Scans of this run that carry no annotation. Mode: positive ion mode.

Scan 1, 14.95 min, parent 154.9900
ms2 = {
    84.960: 21,
    90.948: 10,
    92.947: 9,
    97.968: 7,
    98.963: 8,
    111.991: 9,
    112.986: 10,
    113.963: 100,
    114.963: 6,
    115.969: 9,
    129.994: 12,
    130.959: 9,
    131.979: 37,
    132.959: 34,
    133.975: 10,
    134.980: 8,
    135.943: 6,
    139.039: 8,
    142.950: 9,
    142.976: 8,
    148.972: 8,
    150.971: 31,
    154.987: 15
}

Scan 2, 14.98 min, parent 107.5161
ms2 = {
    78.000: 13,
    81.936: 13,
    86.008: 27,
    87.005: 100,
    90.948: 38,
    94.012: 3,
    95.011: 9,
    96.010: 86,
    97.954: 9,
    97.993: 4,
    99.014: 4,
    99.948: 81,
    100.943: 10,
    105.014: 6,
    105.938: 4
}

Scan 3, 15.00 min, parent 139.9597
ms2 = {
    74.954: 5,
    83.931: 6,
    84.085: 4,
    84.957: 5,
    88.953: 11,
    97.969: 100,
    98.973: 6,
    99.947: 23,
    100.077: 4,
    103.957: 6,
    108.955: 10,
    111.969: 14,
    113.963: 51,
    115.980: 4,
    116.983: 15,
    117.958: 4,
    118.943: 28,
    118.970: 5,
    123.964: 5,
    124.977: 4,
    126.974: 18,
    128.972: 5,
    129.976: 8,
    131.975: 31,
    135.960: 9,
    136.936: 5,
    136.951: 6,
    137.950: 10
}

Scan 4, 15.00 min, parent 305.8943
ms2 = {
    82.054: 15,
    84.082: 32,
    86.092: 13,
    111.076: 16,
    116.950: 19,
    121.993: 14,
    163.878: 14,
    166.067: 12,
    172.111: 17,
    201.865: 17,
    202.869: 13,
    208.883: 39,
    213.880: 12,
    215.904: 15,
    221.153: 24,
    236.895: 13,
    239.115: 16,
    253.880: 43,
    254.890: 20,
    261.779: 14,
    270.101: 19,
    279.103: 14,
    280.883: 15,
    281.884: 14,
    282.120: 15,
    282.883: 100,
    285.046: 15,
    303.110: 14
}

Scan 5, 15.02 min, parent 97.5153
ms2 = {
    78.000: 11,
    86.007: 12,
    87.005: 100,
    90.948: 16,
    95.013: 9,
    96.010: 58
}

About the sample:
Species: Mus musculus
MS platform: maXis
Preparation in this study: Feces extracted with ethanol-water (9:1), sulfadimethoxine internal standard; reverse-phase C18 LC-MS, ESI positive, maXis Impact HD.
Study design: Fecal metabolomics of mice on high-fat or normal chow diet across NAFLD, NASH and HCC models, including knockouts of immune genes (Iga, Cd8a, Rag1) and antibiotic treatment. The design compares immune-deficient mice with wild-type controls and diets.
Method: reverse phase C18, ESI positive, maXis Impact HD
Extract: ethanol-water (9:1)
Time: 11 months
Strain: C57Bl/6
Material: feces
Antibiotics: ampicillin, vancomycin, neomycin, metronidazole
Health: NASH, obesity, HCC, ABX
Treatment: high-fat diet
Data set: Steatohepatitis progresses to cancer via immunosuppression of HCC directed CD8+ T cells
